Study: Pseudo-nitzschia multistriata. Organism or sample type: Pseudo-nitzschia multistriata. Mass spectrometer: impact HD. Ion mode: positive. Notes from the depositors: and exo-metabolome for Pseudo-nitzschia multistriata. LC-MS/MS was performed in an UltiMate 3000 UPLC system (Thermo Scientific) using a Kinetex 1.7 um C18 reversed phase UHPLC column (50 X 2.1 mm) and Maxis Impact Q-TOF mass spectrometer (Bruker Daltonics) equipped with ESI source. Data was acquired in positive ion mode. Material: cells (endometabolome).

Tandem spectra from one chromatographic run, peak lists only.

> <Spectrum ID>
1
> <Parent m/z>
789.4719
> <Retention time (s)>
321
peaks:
x=124.0558 y=9.3
x=184.0497 y=5.8
x=194.9801 y=100.0
x=311.2470 y=5.8
x=313.2575 y=7.0
x=479.2150 y=18.8
x=595.4745 y=6.4
x=597.4816 y=7.5
x=617.4516 y=9.5
x=789.4783 y=11.5

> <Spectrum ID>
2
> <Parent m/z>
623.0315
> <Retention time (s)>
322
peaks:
x=331.9418 y=16.0
x=393.9603 y=21.2
x=415.9608 y=11.6
x=455.9811 y=25.3
x=457.9818 y=12.8
x=475.9920 y=16.0
x=477.9824 y=34.5
x=540.0027 y=100.0
x=558.0141 y=34.8
x=623.0311 y=80.8

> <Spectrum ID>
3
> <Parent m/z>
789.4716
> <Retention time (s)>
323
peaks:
x=124.0561 y=8.6
x=176.9690 y=6.3
x=194.9798 y=100.0
x=479.2119 y=17.3
x=480.2177 y=6.9
x=595.4703 y=14.4
x=597.4838 y=7.8
x=617.4492 y=8.6
x=618.4559 y=7.9
x=789.4676 y=9.6

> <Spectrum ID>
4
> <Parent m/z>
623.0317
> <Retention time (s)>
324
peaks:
x=331.9400 y=15.0
x=351.9513 y=13.9
x=393.9640 y=24.6
x=455.9776 y=15.2
x=475.9898 y=26.2
x=477.9839 y=39.7
x=540.0021 y=100.0
x=541.0038 y=11.9
x=558.0162 y=40.6
x=623.0308 y=86.3

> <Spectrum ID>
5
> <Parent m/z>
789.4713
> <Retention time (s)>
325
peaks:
x=194.9793 y=100.0
x=313.2603 y=7.8
x=433.2366 y=9.5
x=479.2152 y=26.3
x=480.2137 y=7.2
x=495.2615 y=6.2
x=595.4722 y=20.6
x=617.4565 y=15.7
x=635.4674 y=5.5
x=789.4685 y=25.4

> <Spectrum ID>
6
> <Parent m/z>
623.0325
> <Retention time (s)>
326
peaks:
x=393.9597 y=11.4
x=413.9663 y=9.8
x=415.9684 y=13.8
x=455.9839 y=18.0
x=475.9881 y=23.9
x=477.9861 y=37.0
x=540.0019 y=100.0
x=541.0104 y=13.0
x=558.0116 y=39.6
x=623.0333 y=76.8

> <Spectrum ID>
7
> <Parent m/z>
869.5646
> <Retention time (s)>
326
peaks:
x=197.0574 y=3.2
x=251.1102 y=4.3
x=383.1948 y=2.5
x=532.2338 y=3.0
x=591.2610 y=53.7
x=592.2628 y=25.7
x=593.2669 y=8.2
x=594.2666 y=3.0
x=869.5659 y=100.0

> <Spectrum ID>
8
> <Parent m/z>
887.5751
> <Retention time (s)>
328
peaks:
x=531.2362 y=17.5
x=549.2473 y=8.2
x=559.2260 y=12.2
x=591.2585 y=100.0
x=592.2630 y=42.1
x=593.2621 y=6.3
x=608.2631 y=21.8
x=609.2720 y=63.5
x=610.2786 y=31.2
x=887.5724 y=21.1

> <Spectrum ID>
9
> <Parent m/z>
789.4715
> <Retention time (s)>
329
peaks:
x=124.0551 y=5.1
x=194.9803 y=100.0
x=311.2467 y=7.2
x=313.2652 y=7.2
x=433.2228 y=5.0
x=479.2124 y=26.3
x=595.4611 y=5.0
x=596.4630 y=4.1
x=617.4504 y=5.4
x=789.4717 y=11.2

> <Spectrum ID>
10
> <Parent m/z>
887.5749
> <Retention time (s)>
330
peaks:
x=531.2364 y=14.5
x=549.2448 y=10.2
x=559.2294 y=9.5
x=591.2592 y=100.0
x=592.2634 y=32.1
x=608.2614 y=15.0
x=609.2694 y=43.9
x=610.2764 y=17.4
x=869.5646 y=7.5
x=887.5740 y=12.1

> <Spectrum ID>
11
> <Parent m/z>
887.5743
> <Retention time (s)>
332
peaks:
x=531.2371 y=11.9
x=549.2474 y=9.0
x=559.2300 y=10.4
x=591.2593 y=100.0
x=592.2626 y=41.7
x=608.2629 y=14.2
x=609.2704 y=47.2
x=610.2722 y=17.2
x=870.5651 y=7.7
x=887.5731 y=13.6

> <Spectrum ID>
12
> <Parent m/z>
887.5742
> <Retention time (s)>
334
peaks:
x=531.2369 y=12.5
x=549.2473 y=11.2
x=559.2321 y=11.5
x=591.2593 y=100.0
x=592.2631 y=38.6
x=593.2640 y=9.5
x=608.2625 y=16.9
x=609.2704 y=47.0
x=610.2748 y=18.6
x=887.5732 y=15.9

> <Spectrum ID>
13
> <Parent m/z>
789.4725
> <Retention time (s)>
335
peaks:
x=194.9809 y=100.0
x=313.2609 y=13.7
x=479.2122 y=14.7
x=480.2134 y=5.8
x=551.3279 y=6.3
x=595.4786 y=11.0
x=617.4544 y=17.0
x=618.4550 y=5.6
x=787.4056 y=5.2
x=789.4700 y=6.7

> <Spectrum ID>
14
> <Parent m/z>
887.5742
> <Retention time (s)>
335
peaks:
x=531.2350 y=12.6
x=549.2482 y=9.2
x=559.2321 y=11.3
x=591.2596 y=100.0
x=592.2628 y=39.7
x=608.2631 y=14.7
x=609.2699 y=46.7
x=610.2733 y=16.5
x=869.5634 y=8.2
x=887.5746 y=17.1

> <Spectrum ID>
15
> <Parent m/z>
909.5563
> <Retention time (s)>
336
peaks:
x=537.2242 y=37.5
x=538.2300 y=9.5
x=555.2336 y=21.9
x=556.2375 y=7.3
x=581.2170 y=14.1
x=587.2584 y=20.8
x=613.2428 y=14.7
x=631.2526 y=100.0
x=632.2560 y=24.8
x=909.5568 y=57.0

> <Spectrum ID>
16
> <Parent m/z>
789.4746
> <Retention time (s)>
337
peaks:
x=194.9801 y=100.0
x=311.2429 y=8.6
x=313.2610 y=9.9
x=461.1986 y=6.5
x=479.2119 y=15.8
x=549.4911 y=9.2
x=595.4666 y=7.6
x=617.4517 y=10.1
x=618.4533 y=9.1
x=789.4698 y=18.6

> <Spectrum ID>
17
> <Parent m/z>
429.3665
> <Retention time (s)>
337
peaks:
x=135.0511 y=9.1
x=149.0674 y=14.0
x=163.0863 y=12.9
x=165.0655 y=100.0
x=166.0697 y=14.6
x=175.0874 y=10.0
x=177.0674 y=24.8
x=191.0846 y=26.1
x=205.1009 y=19.6
x=219.1176 y=10.2

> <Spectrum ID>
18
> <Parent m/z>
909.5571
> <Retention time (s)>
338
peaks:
x=537.2232 y=36.0
x=538.2309 y=10.7
x=555.2340 y=27.6
x=581.2156 y=22.5
x=582.2253 y=8.5
x=587.2579 y=12.1
x=613.2430 y=29.2
x=631.2540 y=100.0
x=632.2538 y=37.7
x=909.5568 y=57.6

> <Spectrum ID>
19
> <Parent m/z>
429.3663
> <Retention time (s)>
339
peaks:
x=137.0670 y=8.5
x=163.0854 y=9.7
x=165.0656 y=100.0
x=166.0697 y=11.8
x=175.0847 y=7.9
x=177.0670 y=25.0
x=191.0844 y=15.2
x=205.0999 y=22.9
x=219.1198 y=9.8
x=429.3675 y=10.7

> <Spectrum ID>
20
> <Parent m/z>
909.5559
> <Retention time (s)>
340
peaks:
x=537.2289 y=22.2
x=555.2363 y=16.0
x=556.2312 y=13.4
x=581.2211 y=15.5
x=587.2670 y=9.1
x=613.2383 y=21.7
x=614.2383 y=9.6
x=631.2519 y=100.0
x=632.2534 y=43.8
x=909.5543 y=47.3

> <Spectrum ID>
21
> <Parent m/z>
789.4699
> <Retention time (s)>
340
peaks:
x=194.9795 y=100.0
x=311.2522 y=7.0
x=479.2126 y=14.2
x=595.4786 y=6.0
x=596.4630 y=8.0
x=597.4943 y=4.9
x=617.4562 y=11.2
x=618.4610 y=7.1
x=619.4685 y=7.1
x=789.4716 y=18.9

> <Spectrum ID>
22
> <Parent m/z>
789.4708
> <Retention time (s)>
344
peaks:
x=194.9804 y=100.0
x=313.2595 y=5.1
x=433.2301 y=5.6
x=479.2169 y=12.9
x=595.4711 y=5.5
x=597.4836 y=5.3
x=617.4522 y=13.9
x=618.4586 y=5.6
x=620.4741 y=5.0
x=789.4756 y=11.6

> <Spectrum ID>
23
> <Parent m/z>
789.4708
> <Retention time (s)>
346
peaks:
x=122.0662 y=7.7
x=194.9804 y=100.0
x=311.2431 y=10.4
x=313.2621 y=7.3
x=479.2138 y=14.6
x=595.4711 y=8.6
x=596.4682 y=5.7
x=617.4550 y=7.0
x=618.4575 y=6.6
x=789.4697 y=8.6

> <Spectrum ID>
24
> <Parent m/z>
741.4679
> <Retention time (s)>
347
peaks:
x=192.9633 y=4.1
x=194.9805 y=100.0
x=311.2433 y=5.0
x=413.1978 y=3.9
x=431.2104 y=12.8
x=547.4691 y=9.6
x=549.4848 y=6.2
x=569.4471 y=4.9
x=571.4736 y=3.9
x=741.4723 y=12.4

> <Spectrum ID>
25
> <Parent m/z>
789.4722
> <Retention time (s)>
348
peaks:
x=181.0595 y=5.2
x=194.9800 y=100.0
x=197.0589 y=5.2
x=433.2293 y=5.3
x=479.2118 y=16.7
x=595.4762 y=6.7
x=596.4647 y=6.2
x=617.4526 y=18.2
x=635.4747 y=5.1
x=789.4700 y=15.5

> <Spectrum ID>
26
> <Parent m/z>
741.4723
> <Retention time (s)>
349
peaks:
x=194.9801 y=100.0
x=311.2438 y=6.1
x=413.1948 y=4.9
x=431.2111 y=25.0
x=432.2141 y=5.7
x=487.2401 y=4.4
x=547.4720 y=10.7
x=549.4813 y=10.8
x=551.4927 y=4.4
x=741.4709 y=19.5

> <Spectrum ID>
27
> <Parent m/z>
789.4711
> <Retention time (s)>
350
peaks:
x=194.9803 y=100.0
x=311.2432 y=8.8
x=313.2602 y=9.1
x=433.2252 y=13.8
x=479.2165 y=10.2
x=551.3247 y=8.8
x=595.4697 y=12.5
x=617.4510 y=14.1
x=618.4503 y=7.0
x=789.4694 y=16.4

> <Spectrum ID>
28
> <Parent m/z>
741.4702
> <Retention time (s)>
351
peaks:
x=194.9805 y=100.0
x=209.0542 y=4.5
x=311.2430 y=8.5
x=413.2013 y=5.1
x=431.2120 y=25.1
x=547.4664 y=9.6
x=549.4858 y=12.0
x=550.4904 y=4.4
x=739.4479 y=4.3
x=741.4705 y=9.1

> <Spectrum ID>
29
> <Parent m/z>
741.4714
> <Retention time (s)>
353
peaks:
x=135.0853 y=3.4
x=194.9808 y=100.0
x=195.9839 y=4.8
x=413.2016 y=5.3
x=431.2106 y=13.4
x=547.4703 y=12.3
x=549.4907 y=8.6
x=550.4853 y=5.4
x=569.4567 y=3.8
x=741.4648 y=12.8

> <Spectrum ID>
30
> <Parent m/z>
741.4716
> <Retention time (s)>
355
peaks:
x=176.9699 y=6.2
x=194.9803 y=100.0
x=311.2432 y=10.5
x=413.2018 y=6.7
x=431.2121 y=21.1
x=432.2125 y=11.7
x=547.4659 y=11.1
x=549.4810 y=9.6
x=569.4585 y=6.8
x=741.4729 y=24.6

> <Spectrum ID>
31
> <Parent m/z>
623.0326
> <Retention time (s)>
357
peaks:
x=393.9643 y=11.2
x=413.9706 y=13.4
x=415.9619 y=18.4
x=455.9846 y=11.7
x=475.9885 y=11.3
x=477.9834 y=26.1
x=478.9824 y=11.7
x=540.0065 y=62.8
x=558.0128 y=20.7
x=623.0327 y=100.0

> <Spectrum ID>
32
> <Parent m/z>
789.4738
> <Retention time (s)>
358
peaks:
x=124.0555 y=7.4
x=194.9804 y=100.0
x=311.2471 y=5.4
x=369.1765 y=4.4
x=433.2246 y=8.0
x=479.2179 y=9.6
x=480.2111 y=6.9
x=595.4738 y=7.1
x=607.3913 y=4.3
x=617.4432 y=11.1

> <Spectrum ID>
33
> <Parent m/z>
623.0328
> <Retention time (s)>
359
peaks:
x=293.1229 y=7.6
x=393.9636 y=19.0
x=455.9808 y=13.0
x=475.9929 y=19.0
x=477.9815 y=14.6
x=540.0062 y=100.0
x=541.0051 y=13.4
x=558.0093 y=26.7
x=621.4084 y=7.0
x=623.0317 y=74.9

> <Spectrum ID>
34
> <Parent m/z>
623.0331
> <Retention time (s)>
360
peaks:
x=289.9263 y=12.7
x=393.9614 y=18.1
x=413.9676 y=14.4
x=455.9844 y=14.3
x=475.9867 y=21.4
x=477.9795 y=29.7
x=540.0021 y=68.9
x=541.0005 y=13.1
x=558.0167 y=30.5
x=623.0336 y=100.0

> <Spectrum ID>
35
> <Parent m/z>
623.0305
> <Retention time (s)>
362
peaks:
x=289.9280 y=16.0
x=393.9594 y=21.7
x=413.9667 y=13.5
x=457.9805 y=17.7
x=475.9863 y=23.7
x=477.9900 y=46.5
x=540.0021 y=100.0
x=541.0107 y=21.3
x=558.0128 y=45.4
x=623.0252 y=84.2

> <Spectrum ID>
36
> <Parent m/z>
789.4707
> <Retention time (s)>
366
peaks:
x=122.0623 y=6.1
x=124.0559 y=8.8
x=194.9805 y=100.0
x=311.2491 y=6.1
x=313.2603 y=15.2
x=479.2110 y=17.1
x=598.5016 y=5.3
x=617.4517 y=14.8
x=619.4686 y=5.9
x=789.4728 y=13.0

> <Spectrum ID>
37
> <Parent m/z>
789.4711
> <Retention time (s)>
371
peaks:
x=194.9807 y=100.0
x=313.2606 y=9.2
x=433.2247 y=9.9
x=479.2162 y=13.5
x=551.3292 y=10.0
x=595.4681 y=10.2
x=607.3965 y=8.8
x=617.4557 y=9.3
x=618.4596 y=7.7
x=789.4804 y=9.3

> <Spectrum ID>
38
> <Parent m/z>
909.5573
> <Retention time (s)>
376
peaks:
x=235.1130 y=7.4
x=555.2350 y=12.0
x=572.2305 y=8.1
x=581.2160 y=18.3
x=587.2576 y=7.5
x=613.2403 y=15.5
x=631.2559 y=100.0
x=632.2585 y=41.0
x=633.2631 y=19.8
x=909.5517 y=60.5

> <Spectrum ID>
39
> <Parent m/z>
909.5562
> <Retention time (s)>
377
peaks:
x=555.2313 y=10.6
x=581.2131 y=19.2
x=582.2204 y=13.9
x=599.2266 y=8.4
x=613.2501 y=7.3
x=614.2547 y=7.5
x=631.2518 y=100.0
x=632.2565 y=43.7
x=633.2538 y=9.5
x=909.5563 y=59.9

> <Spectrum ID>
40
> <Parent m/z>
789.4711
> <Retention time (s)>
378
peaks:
x=124.0553 y=10.3
x=137.0318 y=7.9
x=194.9806 y=100.0
x=197.0580 y=12.7
x=479.2086 y=13.3
x=535.2450 y=6.8
x=597.4819 y=8.2
x=617.4640 y=21.1
x=618.4670 y=9.4
x=789.4656 y=18.9

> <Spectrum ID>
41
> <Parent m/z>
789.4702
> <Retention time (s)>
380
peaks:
x=135.0866 y=5.0
x=192.9646 y=5.8
x=194.9791 y=100.0
x=479.2115 y=11.3
x=480.2080 y=7.9
x=595.4643 y=12.6
x=596.4590 y=7.0
x=617.4532 y=13.9
x=618.4619 y=6.2
x=789.4676 y=22.4

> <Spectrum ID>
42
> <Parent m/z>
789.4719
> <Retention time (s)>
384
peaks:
x=123.0094 y=6.9
x=124.0562 y=7.0
x=194.9791 y=100.0
x=479.2224 y=11.4
x=495.2660 y=8.5
x=595.4716 y=13.2
x=597.4797 y=6.9
x=617.4478 y=21.8
x=618.4656 y=13.2
x=789.4716 y=11.5

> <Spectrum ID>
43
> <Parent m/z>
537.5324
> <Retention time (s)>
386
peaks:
x=253.0866 y=5.7
x=281.2835 y=8.6
x=282.2639 y=100.0
x=283.2668 y=18.8
x=299.2930 y=19.0
x=307.0946 y=4.3
x=335.1402 y=3.0
x=363.1613 y=8.1
x=497.2793 y=4.4
x=498.2776 y=3.3

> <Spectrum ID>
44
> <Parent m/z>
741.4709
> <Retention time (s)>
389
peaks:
x=194.9804 y=100.0
x=195.9831 y=6.5
x=431.2091 y=8.8
x=547.4694 y=12.8
x=549.4830 y=11.8
x=550.4893 y=6.1
x=569.4489 y=6.2
x=571.4659 y=8.0
x=739.4592 y=5.4
x=741.4612 y=10.0

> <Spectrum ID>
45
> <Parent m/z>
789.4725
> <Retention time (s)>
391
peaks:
x=124.0554 y=18.7
x=176.9661 y=7.5
x=194.9801 y=100.0
x=311.2429 y=7.7
x=479.2183 y=8.4
x=551.3285 y=10.4
x=608.3985 y=13.3
x=617.4544 y=15.2
x=618.4526 y=10.6
x=789.4754 y=13.8

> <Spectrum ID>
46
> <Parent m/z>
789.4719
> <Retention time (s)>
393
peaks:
x=122.0640 y=9.0
x=124.0551 y=22.4
x=194.9796 y=100.0
x=311.2476 y=11.6
x=551.3170 y=18.3
x=552.3368 y=13.6
x=595.4685 y=12.7
x=607.3864 y=15.5
x=664.4579 y=10.5
x=789.4669 y=11.3

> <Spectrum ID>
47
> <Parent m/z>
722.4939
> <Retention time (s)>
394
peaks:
x=495.2615 y=52.0
x=496.2637 y=14.2
x=551.3268 y=62.2
x=552.3311 y=20.9
x=607.3898 y=51.1
x=608.3937 y=18.2
x=663.4550 y=24.7
x=664.4575 y=13.0
x=685.4362 y=100.0
x=686.4403 y=18.4

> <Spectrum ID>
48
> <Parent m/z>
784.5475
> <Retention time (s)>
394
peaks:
x=122.0648 y=100.0
x=123.0635 y=5.8
x=124.0551 y=41.9
x=194.9826 y=8.7
x=495.2621 y=14.3
x=551.3275 y=32.2
x=607.3917 y=18.6
x=608.3956 y=6.2
x=663.4589 y=14.5
x=664.4538 y=6.5

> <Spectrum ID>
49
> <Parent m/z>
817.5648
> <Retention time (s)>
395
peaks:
x=153.1111 y=13.0
x=158.1266 y=11.8
x=198.9528 y=7.7
x=538.2530 y=36.0
x=539.2621 y=100.0
x=540.2639 y=23.2
x=779.4029 y=13.2
x=780.4112 y=5.8
x=814.4719 y=5.5
x=817.5695 y=73.1

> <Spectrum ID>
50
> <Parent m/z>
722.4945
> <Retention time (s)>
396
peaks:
x=495.2616 y=58.5
x=496.2654 y=17.3
x=551.3267 y=66.3
x=552.3296 y=24.6
x=607.3903 y=52.8
x=608.3938 y=22.0
x=663.4537 y=26.9
x=664.4574 y=12.1
x=685.4376 y=100.0
x=686.4417 y=21.6

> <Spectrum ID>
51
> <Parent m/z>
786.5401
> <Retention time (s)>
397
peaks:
x=122.0645 y=100.0
x=124.0553 y=60.1
x=194.9800 y=15.0
x=495.2598 y=24.7
x=551.3254 y=39.3
x=552.3314 y=17.1
x=607.3921 y=29.2
x=608.3976 y=11.3
x=663.4565 y=21.9
x=664.4553 y=9.9

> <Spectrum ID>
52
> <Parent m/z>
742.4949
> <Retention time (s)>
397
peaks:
x=80.0109 y=24.7
x=194.9800 y=100.0
x=495.2596 y=38.8
x=496.2651 y=14.0
x=551.3265 y=44.9
x=552.3286 y=21.3
x=607.3917 y=34.5
x=608.4006 y=16.9
x=663.4530 y=25.2
x=664.4647 y=13.4

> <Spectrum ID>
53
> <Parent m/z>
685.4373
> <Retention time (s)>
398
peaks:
x=496.2637 y=0.5
x=685.4374 y=100.0

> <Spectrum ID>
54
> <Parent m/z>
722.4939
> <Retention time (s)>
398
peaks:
x=495.2615 y=55.3
x=496.2660 y=18.4
x=551.3269 y=60.1
x=552.3297 y=20.3
x=607.3899 y=47.6
x=608.3948 y=21.5
x=663.4549 y=26.7
x=664.4585 y=11.2
x=685.4376 y=100.0
x=686.4402 y=24.4

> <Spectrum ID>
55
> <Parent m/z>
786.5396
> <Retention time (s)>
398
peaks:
x=122.0647 y=100.0
x=123.0669 y=17.6
x=124.0562 y=44.5
x=194.9791 y=20.9
x=495.2648 y=20.6
x=551.3275 y=27.1
x=552.3328 y=11.1
x=607.3923 y=27.3
x=608.3909 y=9.3
x=663.4563 y=16.5

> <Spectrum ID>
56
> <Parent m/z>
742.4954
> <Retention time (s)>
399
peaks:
x=80.0105 y=6.5
x=194.9804 y=100.0
x=431.2137 y=11.2
x=495.2571 y=13.2
x=547.4658 y=5.8
x=549.4812 y=7.9
x=551.3243 y=14.3
x=552.3263 y=8.6
x=569.4527 y=5.9
x=607.3905 y=12.9

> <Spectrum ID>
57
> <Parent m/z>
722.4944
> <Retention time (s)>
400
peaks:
x=439.1973 y=12.3
x=495.2611 y=44.3
x=496.2662 y=17.3
x=551.3264 y=57.2
x=552.3329 y=18.6
x=607.3914 y=43.6
x=608.3951 y=26.7
x=663.4534 y=17.9
x=685.4385 y=100.0
x=686.4413 y=17.9

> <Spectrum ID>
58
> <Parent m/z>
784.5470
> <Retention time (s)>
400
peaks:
x=118.0906 y=5.3
x=122.0653 y=100.0
x=123.0701 y=17.4
x=124.0560 y=33.0
x=194.9817 y=21.5
x=495.2609 y=6.9
x=551.3291 y=12.3
x=595.4770 y=5.5
x=607.3890 y=12.7
x=608.3877 y=7.8

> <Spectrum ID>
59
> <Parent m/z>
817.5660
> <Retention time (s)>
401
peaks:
x=211.0724 y=4.2
x=285.1089 y=5.0
x=403.1790 y=4.0
x=466.2290 y=5.6
x=537.2466 y=6.3
x=538.2565 y=41.8
x=539.2618 y=88.0
x=540.2665 y=27.2
x=541.2700 y=7.1
x=817.5676 y=100.0

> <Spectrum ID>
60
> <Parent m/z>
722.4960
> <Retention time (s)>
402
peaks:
x=495.2616 y=62.3
x=496.2646 y=25.2
x=551.3267 y=51.3
x=552.3256 y=18.1
x=607.3913 y=41.5
x=608.3939 y=17.8
x=663.4559 y=23.2
x=664.4637 y=10.8
x=685.4371 y=100.0
x=686.4426 y=24.3

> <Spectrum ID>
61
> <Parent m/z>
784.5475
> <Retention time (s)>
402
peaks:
x=122.0645 y=100.0
x=123.0655 y=19.1
x=124.0558 y=38.9
x=194.9812 y=25.8
x=495.2630 y=17.8
x=551.3236 y=18.4
x=552.3203 y=7.8
x=557.4111 y=7.7
x=608.3913 y=9.2
x=663.4576 y=8.7

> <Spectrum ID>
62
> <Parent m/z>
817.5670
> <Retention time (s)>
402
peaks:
x=237.0894 y=7.7
x=466.2252 y=13.9
x=537.2544 y=7.8
x=538.2494 y=23.5
x=539.2598 y=100.0
x=540.2673 y=20.7
x=541.2709 y=8.5
x=592.5047 y=6.0
x=814.5065 y=5.9
x=817.5620 y=88.5

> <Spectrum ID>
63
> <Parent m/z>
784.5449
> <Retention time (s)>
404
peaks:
x=122.0653 y=100.0
x=123.0659 y=10.2
x=124.0544 y=16.9
x=194.9828 y=40.8
x=495.2568 y=20.6
x=551.3301 y=22.7
x=557.4157 y=14.6
x=607.3949 y=20.6
x=608.3929 y=9.7
x=663.4604 y=10.0

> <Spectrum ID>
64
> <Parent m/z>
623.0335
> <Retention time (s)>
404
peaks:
x=393.9623 y=18.7
x=413.9706 y=18.2
x=455.9771 y=17.5
x=475.9962 y=15.6
x=477.9805 y=31.2
x=540.0040 y=76.8
x=541.0054 y=13.5
x=558.0131 y=19.9
x=621.4191 y=11.2
x=623.0306 y=100.0

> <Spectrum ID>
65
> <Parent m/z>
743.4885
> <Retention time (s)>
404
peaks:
x=194.9809 y=100.0
x=311.2500 y=6.2
x=431.2074 y=6.9
x=496.2638 y=5.7
x=547.4658 y=8.0
x=549.4822 y=17.5
x=551.3274 y=15.9
x=607.3825 y=5.5
x=741.4661 y=9.6
x=743.4958 y=12.4

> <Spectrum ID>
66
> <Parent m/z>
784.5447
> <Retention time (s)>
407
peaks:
x=122.0646 y=100.0
x=123.0668 y=11.5
x=124.0559 y=26.0
x=194.9799 y=32.6
x=495.2662 y=17.6
x=551.3264 y=16.4
x=557.4194 y=11.8
x=607.3959 y=13.4
x=608.3916 y=14.7
x=781.4232 y=14.4

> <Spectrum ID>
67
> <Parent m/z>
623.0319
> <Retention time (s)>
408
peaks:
x=351.9463 y=12.4
x=393.9652 y=18.5
x=413.9768 y=14.8
x=415.9647 y=19.8
x=455.9832 y=26.2
x=475.9982 y=13.6
x=477.9864 y=31.4
x=540.0071 y=81.5
x=558.0159 y=56.9
x=623.0334 y=100.0

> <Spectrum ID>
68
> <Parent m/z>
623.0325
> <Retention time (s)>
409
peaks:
x=289.9320 y=14.4
x=331.9376 y=15.3
x=351.9519 y=16.5
x=415.9668 y=16.2
x=455.9769 y=19.3
x=475.9893 y=20.0
x=477.9851 y=38.8
x=540.0065 y=89.3
x=558.0164 y=34.3
x=623.0331 y=100.0

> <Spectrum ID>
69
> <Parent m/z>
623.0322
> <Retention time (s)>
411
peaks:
x=393.9629 y=23.4
x=413.9687 y=16.7
x=415.9604 y=14.0
x=455.9807 y=17.9
x=475.9915 y=17.9
x=477.9857 y=31.0
x=540.0021 y=93.3
x=541.0040 y=14.1
x=558.0121 y=32.1
x=623.0338 y=100.0

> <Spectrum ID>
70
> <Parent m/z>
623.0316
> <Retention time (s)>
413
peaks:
x=269.9204 y=11.5
x=393.9623 y=16.9
x=415.9655 y=12.2
x=455.9769 y=12.7
x=475.9883 y=23.8
x=477.9810 y=32.6
x=540.0035 y=94.6
x=541.0079 y=14.3
x=558.0152 y=28.8
x=623.0305 y=100.0

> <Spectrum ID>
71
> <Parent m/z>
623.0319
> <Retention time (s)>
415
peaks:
x=393.9633 y=18.8
x=413.9675 y=12.1
x=415.9621 y=16.5
x=455.9819 y=26.8
x=475.9883 y=26.9
x=477.9872 y=26.5
x=540.0004 y=89.1
x=541.0073 y=17.6
x=558.0150 y=26.8
x=623.0272 y=100.0

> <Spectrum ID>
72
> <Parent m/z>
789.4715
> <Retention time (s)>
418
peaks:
x=122.0677 y=9.8
x=124.0550 y=13.5
x=127.0898 y=7.8
x=194.9796 y=100.0
x=479.2108 y=6.0
x=495.2636 y=6.2
x=595.4654 y=7.0
x=607.3964 y=11.0
x=663.4525 y=6.2
x=789.4732 y=14.9

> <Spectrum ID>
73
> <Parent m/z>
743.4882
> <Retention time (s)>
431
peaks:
x=194.9799 y=100.0
x=495.2602 y=7.7
x=547.4757 y=11.0
x=549.4923 y=18.4
x=550.4863 y=6.7
x=551.3221 y=7.1
x=571.4680 y=8.6
x=607.3942 y=7.7
x=741.4651 y=8.8
x=743.4859 y=10.8

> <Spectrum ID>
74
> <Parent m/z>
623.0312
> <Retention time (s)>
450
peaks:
x=393.9614 y=19.9
x=413.9706 y=14.7
x=415.9684 y=12.4
x=455.9825 y=15.9
x=475.9910 y=18.9
x=477.9818 y=35.7
x=540.0053 y=65.3
x=558.0187 y=26.9
x=621.4200 y=16.5
x=623.0336 y=100.0

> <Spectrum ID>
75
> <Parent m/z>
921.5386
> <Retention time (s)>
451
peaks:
x=625.2190 y=100.0
x=626.2231 y=40.7
x=627.2212 y=48.2
x=628.2263 y=16.0
x=642.2256 y=9.7
x=643.2300 y=35.3
x=644.2309 y=14.6
x=645.2325 y=16.9
x=903.5214 y=9.3
x=921.5278 y=9.3

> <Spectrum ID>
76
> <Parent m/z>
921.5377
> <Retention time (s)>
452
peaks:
x=583.2060 y=8.1
x=625.2214 y=100.0
x=626.2256 y=33.6
x=627.2217 y=30.4
x=628.2235 y=13.6
x=642.2271 y=14.9
x=643.2296 y=38.3
x=644.2327 y=9.4
x=903.5322 y=10.4
x=921.5279 y=6.9

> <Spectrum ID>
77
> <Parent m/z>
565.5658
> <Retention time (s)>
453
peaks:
x=281.2816 y=10.1
x=282.2637 y=78.6
x=283.2676 y=15.3
x=299.2938 y=22.7
x=309.3156 y=9.3
x=310.2979 y=100.0
x=311.2996 y=14.4
x=312.3028 y=8.4
x=327.3257 y=34.5
x=328.3321 y=7.1

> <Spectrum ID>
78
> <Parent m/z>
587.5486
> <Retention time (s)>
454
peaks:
x=123.0111 y=7.0
x=137.0268 y=3.7
x=197.0538 y=4.0
x=251.1092 y=3.8
x=267.1043 y=4.7
x=283.1041 y=3.9
x=587.5472 y=100.0

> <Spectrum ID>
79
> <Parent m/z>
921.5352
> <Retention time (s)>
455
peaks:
x=583.2079 y=8.2
x=593.1943 y=8.2
x=625.2220 y=100.0
x=626.2238 y=41.7
x=627.2187 y=34.3
x=628.2231 y=14.1
x=642.2220 y=11.2
x=643.2291 y=36.9
x=644.2322 y=16.4
x=645.2283 y=13.5

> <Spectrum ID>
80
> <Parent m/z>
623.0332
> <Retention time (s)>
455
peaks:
x=331.9452 y=22.3
x=393.9633 y=23.0
x=455.9759 y=15.7
x=457.9703 y=13.0
x=477.9793 y=17.6
x=540.0040 y=100.0
x=541.0032 y=26.8
x=558.0159 y=50.3
x=620.6093 y=13.0
x=623.0348 y=94.8

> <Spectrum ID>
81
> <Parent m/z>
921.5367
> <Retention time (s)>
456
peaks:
x=583.2081 y=6.9
x=625.2233 y=100.0
x=626.2236 y=42.8
x=627.2183 y=40.2
x=628.2256 y=9.7
x=642.2184 y=11.1
x=643.2337 y=40.5
x=644.2347 y=13.8
x=645.2331 y=17.3
x=903.5222 y=7.6

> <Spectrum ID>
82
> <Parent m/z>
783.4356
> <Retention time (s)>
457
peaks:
x=122.0645 y=33.3
x=123.0109 y=3.3
x=123.0697 y=5.4
x=124.0561 y=13.5
x=209.0568 y=5.1
x=273.1649 y=6.3
x=551.3323 y=6.2
x=555.2216 y=24.3
x=556.2191 y=5.5
x=783.4327 y=100.0

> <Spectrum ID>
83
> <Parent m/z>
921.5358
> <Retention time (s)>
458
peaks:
x=565.1926 y=8.5
x=625.2198 y=100.0
x=626.2239 y=44.5
x=627.2204 y=35.1
x=628.2234 y=14.6
x=642.2242 y=8.0
x=643.2298 y=38.3
x=644.2286 y=17.8
x=645.2335 y=11.3
x=903.5310 y=9.1

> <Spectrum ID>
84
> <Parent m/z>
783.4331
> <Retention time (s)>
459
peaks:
x=122.0653 y=62.2
x=123.0681 y=6.8
x=137.0263 y=7.2
x=329.0199 y=5.5
x=352.1450 y=4.1
x=555.2184 y=43.0
x=556.2281 y=12.2
x=562.4437 y=4.7
x=781.4268 y=4.4
x=783.4352 y=100.0

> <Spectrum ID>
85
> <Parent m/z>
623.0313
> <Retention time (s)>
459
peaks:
x=393.9612 y=15.8
x=415.9634 y=26.6
x=455.9796 y=22.4
x=475.9854 y=16.5
x=477.9846 y=45.3
x=540.0038 y=100.0
x=541.0125 y=15.8
x=558.0121 y=47.0
x=620.6078 y=20.2
x=623.0308 y=95.7

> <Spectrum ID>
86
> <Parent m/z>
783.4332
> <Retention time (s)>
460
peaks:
x=122.0653 y=30.2
x=124.0545 y=6.4
x=194.9801 y=3.1
x=237.0919 y=5.2
x=555.2178 y=25.1
x=556.2235 y=6.3
x=557.2244 y=5.9
x=561.4492 y=4.9
x=781.4286 y=3.9
x=783.4336 y=100.0

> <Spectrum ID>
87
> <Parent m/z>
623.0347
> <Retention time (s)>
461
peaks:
x=351.9473 y=11.3
x=413.9735 y=10.4
x=415.9596 y=12.9
x=455.9810 y=19.4
x=475.9899 y=18.4
x=477.9822 y=32.5
x=540.0012 y=53.9
x=558.0163 y=24.5
x=620.6127 y=8.9
x=623.0313 y=100.0

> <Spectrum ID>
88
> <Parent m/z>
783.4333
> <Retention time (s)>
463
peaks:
x=118.0902 y=4.0
x=122.0649 y=37.8
x=124.0580 y=8.2
x=194.9803 y=4.1
x=551.3298 y=3.9
x=555.2197 y=29.1
x=556.2206 y=13.2
x=607.3959 y=4.9
x=781.4424 y=4.7
x=783.4330 y=100.0

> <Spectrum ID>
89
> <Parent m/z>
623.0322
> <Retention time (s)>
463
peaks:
x=393.9628 y=16.7
x=415.9597 y=14.6
x=455.9843 y=22.0
x=475.9874 y=36.1
x=477.9820 y=28.8
x=540.0042 y=97.0
x=541.0086 y=22.3
x=558.0189 y=47.2
x=620.6109 y=16.5
x=623.0317 y=100.0

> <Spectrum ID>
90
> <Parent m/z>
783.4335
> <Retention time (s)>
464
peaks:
x=122.0647 y=44.1
x=124.0528 y=9.9
x=251.1081 y=3.7
x=551.3221 y=3.5
x=555.2183 y=26.9
x=556.2208 y=8.5
x=557.2172 y=5.6
x=607.3878 y=5.5
x=781.4301 y=4.6
x=783.4359 y=100.0

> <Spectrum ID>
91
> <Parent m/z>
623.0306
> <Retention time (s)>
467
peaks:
x=331.9413 y=14.9
x=393.9619 y=10.1
x=455.9850 y=21.7
x=475.9877 y=18.1
x=477.9825 y=24.8
x=540.0018 y=87.2
x=541.0034 y=10.6
x=558.0151 y=23.3
x=620.6019 y=11.2
x=623.0339 y=100.0

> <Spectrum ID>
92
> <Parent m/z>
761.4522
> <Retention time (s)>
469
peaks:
x=102.0914 y=21.4
x=194.9830 y=8.4
x=198.9507 y=9.6
x=281.1239 y=8.6
x=325.2226 y=13.4
x=535.4305 y=100.0
x=536.4296 y=24.1
x=551.2453 y=12.7
x=607.3945 y=8.3
x=761.4501 y=17.0

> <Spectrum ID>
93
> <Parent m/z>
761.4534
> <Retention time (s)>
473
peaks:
x=102.0933 y=8.5
x=198.9537 y=7.2
x=325.2236 y=29.3
x=326.2266 y=6.7
x=341.0454 y=6.7
x=535.4299 y=100.0
x=536.4335 y=23.6
x=537.4347 y=8.5
x=551.2499 y=14.6
x=761.4512 y=18.5

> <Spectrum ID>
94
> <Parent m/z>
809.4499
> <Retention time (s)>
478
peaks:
x=150.0657 y=4.3
x=181.0578 y=6.0
x=371.1570 y=4.5
x=425.2152 y=4.9
x=555.2217 y=4.5
x=556.2214 y=4.9
x=581.2319 y=14.2
x=582.2539 y=6.1
x=807.4329 y=7.0
x=809.4471 y=100.0

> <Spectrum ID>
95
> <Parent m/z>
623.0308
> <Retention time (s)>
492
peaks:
x=290.9136 y=12.8
x=311.9355 y=10.2
x=415.9628 y=11.0
x=455.9852 y=18.6
x=475.9907 y=36.1
x=477.9816 y=33.8
x=540.0038 y=100.0
x=541.0002 y=13.2
x=558.0189 y=37.2
x=623.0292 y=77.7

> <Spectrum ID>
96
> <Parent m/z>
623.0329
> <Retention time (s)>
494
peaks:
x=351.9542 y=25.6
x=393.9633 y=14.1
x=413.9735 y=13.9
x=455.9771 y=26.4
x=475.9966 y=20.4
x=477.9886 y=39.4
x=540.0049 y=99.2
x=541.0113 y=16.6
x=558.0119 y=42.3
x=623.0347 y=100.0

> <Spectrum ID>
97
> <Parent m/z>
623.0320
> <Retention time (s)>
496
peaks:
x=289.9262 y=13.2
x=351.9455 y=13.6
x=393.9640 y=18.7
x=413.9686 y=15.1
x=475.9872 y=18.5
x=477.9833 y=42.7
x=540.0025 y=86.9
x=541.0032 y=16.8
x=558.0178 y=34.9
x=623.0353 y=100.0

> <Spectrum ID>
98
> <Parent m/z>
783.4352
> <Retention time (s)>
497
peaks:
x=122.0644 y=52.3
x=124.0550 y=8.3
x=495.2658 y=4.9
x=551.3195 y=5.7
x=555.2222 y=21.9
x=561.4466 y=13.0
x=607.3912 y=7.8
x=663.4553 y=7.9
x=781.4147 y=5.0
x=783.4337 y=100.0

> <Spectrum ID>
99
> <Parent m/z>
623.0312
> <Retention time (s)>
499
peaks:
x=331.9368 y=12.7
x=393.9618 y=19.6
x=415.9679 y=12.9
x=455.9794 y=27.9
x=475.9885 y=21.2
x=477.9863 y=23.0
x=540.0053 y=80.4
x=541.0075 y=15.1
x=558.0136 y=33.6
x=623.0350 y=100.0

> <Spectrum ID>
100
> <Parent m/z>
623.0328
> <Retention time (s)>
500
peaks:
x=291.9220 y=11.4
x=393.9608 y=20.0
x=413.9729 y=13.2
x=415.9675 y=18.6
x=455.9811 y=27.8
x=477.9850 y=22.9
x=540.0034 y=100.0
x=558.0142 y=30.1
x=620.6143 y=18.4
x=623.0309 y=94.1

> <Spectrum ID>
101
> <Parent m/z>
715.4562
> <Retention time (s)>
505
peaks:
x=109.0688 y=7.5
x=123.0089 y=6.5
x=176.9648 y=7.0
x=194.9814 y=100.0
x=411.1909 y=6.4
x=413.1956 y=6.6
x=521.4529 y=28.6
x=522.4520 y=16.5
x=713.4435 y=6.6
x=715.4539 y=22.8

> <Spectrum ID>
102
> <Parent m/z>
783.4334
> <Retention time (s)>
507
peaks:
x=122.0650 y=50.9
x=123.0671 y=7.7
x=124.0542 y=14.1
x=293.1247 y=6.3
x=551.3282 y=8.6
x=555.2189 y=37.9
x=556.2098 y=5.6
x=561.4500 y=14.4
x=781.4279 y=8.3
x=783.4334 y=100.0

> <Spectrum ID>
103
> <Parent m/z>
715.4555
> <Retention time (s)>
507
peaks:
x=97.0678 y=3.9
x=123.0105 y=3.9
x=194.9796 y=100.0
x=237.2016 y=4.3
x=435.2181 y=3.6
x=521.4506 y=23.5
x=522.4623 y=7.4
x=543.4365 y=4.5
x=544.4422 y=3.8
x=715.4518 y=15.9

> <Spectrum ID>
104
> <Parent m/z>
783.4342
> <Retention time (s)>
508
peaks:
x=122.0646 y=53.8
x=124.0553 y=16.3
x=184.0498 y=7.8
x=495.2583 y=9.0
x=551.3243 y=7.1
x=555.2219 y=34.0
x=556.2206 y=12.1
x=561.4529 y=11.5
x=607.3912 y=9.1
x=783.4368 y=100.0

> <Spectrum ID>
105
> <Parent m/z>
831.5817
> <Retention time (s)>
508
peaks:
x=165.0901 y=6.8
x=166.0722 y=10.2
x=173.0505 y=3.7
x=195.0678 y=3.4
x=285.2241 y=3.4
x=552.2731 y=25.3
x=553.2780 y=63.8
x=554.2862 y=24.0
x=829.4273 y=4.7
x=831.5848 y=100.0

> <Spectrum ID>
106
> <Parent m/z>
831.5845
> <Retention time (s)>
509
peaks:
x=124.0584 y=3.8
x=166.0723 y=6.7
x=195.0756 y=3.2
x=465.2229 y=3.4
x=552.2723 y=29.9
x=553.2805 y=83.5
x=554.2828 y=19.1
x=555.2820 y=4.7
x=829.4207 y=3.4
x=831.5826 y=100.0

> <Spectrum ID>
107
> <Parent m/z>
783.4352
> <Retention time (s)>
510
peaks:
x=118.0924 y=4.0
x=122.0652 y=31.2
x=124.0559 y=9.7
x=551.3273 y=5.9
x=555.2192 y=24.6
x=556.2172 y=6.2
x=561.4376 y=12.0
x=607.3867 y=5.2
x=781.4360 y=4.5
x=783.4371 y=100.0

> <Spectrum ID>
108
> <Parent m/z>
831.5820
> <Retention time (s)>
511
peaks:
x=166.0717 y=7.6
x=169.1451 y=2.3
x=173.0503 y=5.6
x=211.0709 y=2.5
x=552.2714 y=29.2
x=553.2788 y=62.6
x=554.2835 y=20.4
x=555.2832 y=10.1
x=581.2340 y=2.5
x=831.5841 y=100.0

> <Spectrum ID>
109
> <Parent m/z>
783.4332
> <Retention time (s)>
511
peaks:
x=122.0648 y=59.8
x=123.0693 y=9.5
x=124.0564 y=10.3
x=551.3186 y=5.8
x=552.3246 y=5.7
x=555.2184 y=27.4
x=556.2177 y=11.4
x=561.4537 y=5.7
x=781.4207 y=6.7
x=783.4319 y=100.0

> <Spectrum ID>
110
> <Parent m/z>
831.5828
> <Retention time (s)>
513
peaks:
x=124.0529 y=3.7
x=166.0705 y=4.9
x=167.0695 y=2.6
x=552.2734 y=33.3
x=553.2794 y=84.9
x=554.2811 y=17.9
x=555.2894 y=4.7
x=831.5817 y=100.0

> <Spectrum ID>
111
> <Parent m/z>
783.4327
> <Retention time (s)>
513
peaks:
x=118.0890 y=7.4
x=122.0649 y=49.1
x=124.0557 y=8.8
x=273.1633 y=5.4
x=495.2586 y=8.2
x=555.2175 y=26.8
x=561.4443 y=9.3
x=607.3953 y=8.5
x=663.4502 y=6.1
x=783.4355 y=100.0

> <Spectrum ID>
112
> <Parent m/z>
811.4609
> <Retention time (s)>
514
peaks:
x=198.9516 y=12.7
x=270.9731 y=5.5
x=555.2209 y=29.8
x=556.2222 y=7.4
x=581.2299 y=8.6
x=584.2656 y=6.1
x=587.4632 y=12.6
x=589.4798 y=17.2
x=809.4486 y=68.6
x=811.4644 y=100.0

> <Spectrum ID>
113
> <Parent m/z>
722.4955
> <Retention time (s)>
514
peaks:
x=495.2601 y=100.0
x=496.2663 y=41.4
x=547.4694 y=19.6
x=551.3276 y=86.6
x=552.3303 y=54.5
x=607.3907 y=95.4
x=608.3945 y=37.0
x=663.4575 y=54.0
x=685.4351 y=82.6
x=686.4439 y=19.6

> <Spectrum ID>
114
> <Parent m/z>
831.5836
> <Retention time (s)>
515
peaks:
x=165.0885 y=4.4
x=166.0699 y=3.5
x=479.2397 y=2.8
x=480.2441 y=2.5
x=552.2731 y=41.9
x=553.2788 y=81.2
x=554.2803 y=20.8
x=555.2829 y=9.9
x=831.5819 y=100.0

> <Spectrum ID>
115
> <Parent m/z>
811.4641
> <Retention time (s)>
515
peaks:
x=146.1254 y=5.1
x=555.2214 y=11.8
x=556.2206 y=4.7
x=581.2383 y=4.9
x=583.2481 y=14.3
x=585.4452 y=4.4
x=587.4592 y=4.8
x=589.4775 y=18.4
x=809.4521 y=40.7
x=811.4639 y=100.0

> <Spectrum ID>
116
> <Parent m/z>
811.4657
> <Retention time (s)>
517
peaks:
x=198.9514 y=4.1
x=270.9715 y=4.2
x=555.2204 y=27.0
x=556.2222 y=4.4
x=581.2404 y=3.4
x=583.2499 y=22.5
x=587.4664 y=7.1
x=589.4801 y=20.7
x=809.4518 y=38.5
x=811.4655 y=100.0

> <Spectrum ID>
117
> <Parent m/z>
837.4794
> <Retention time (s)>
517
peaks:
x=173.0565 y=3.9
x=270.9705 y=4.2
x=554.2819 y=3.8
x=555.2828 y=5.1
x=581.2421 y=7.2
x=583.2526 y=12.1
x=584.2461 y=4.0
x=834.6009 y=4.0
x=835.4632 y=11.2
x=837.4811 y=100.0

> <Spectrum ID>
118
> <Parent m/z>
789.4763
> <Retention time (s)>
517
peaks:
x=124.0560 y=50.8
x=194.9805 y=68.6
x=325.2256 y=14.4
x=479.2102 y=18.2
x=561.4471 y=32.9
x=562.4544 y=19.3
x=563.4630 y=100.0
x=564.4643 y=27.1
x=607.3893 y=22.1
x=789.4691 y=15.4
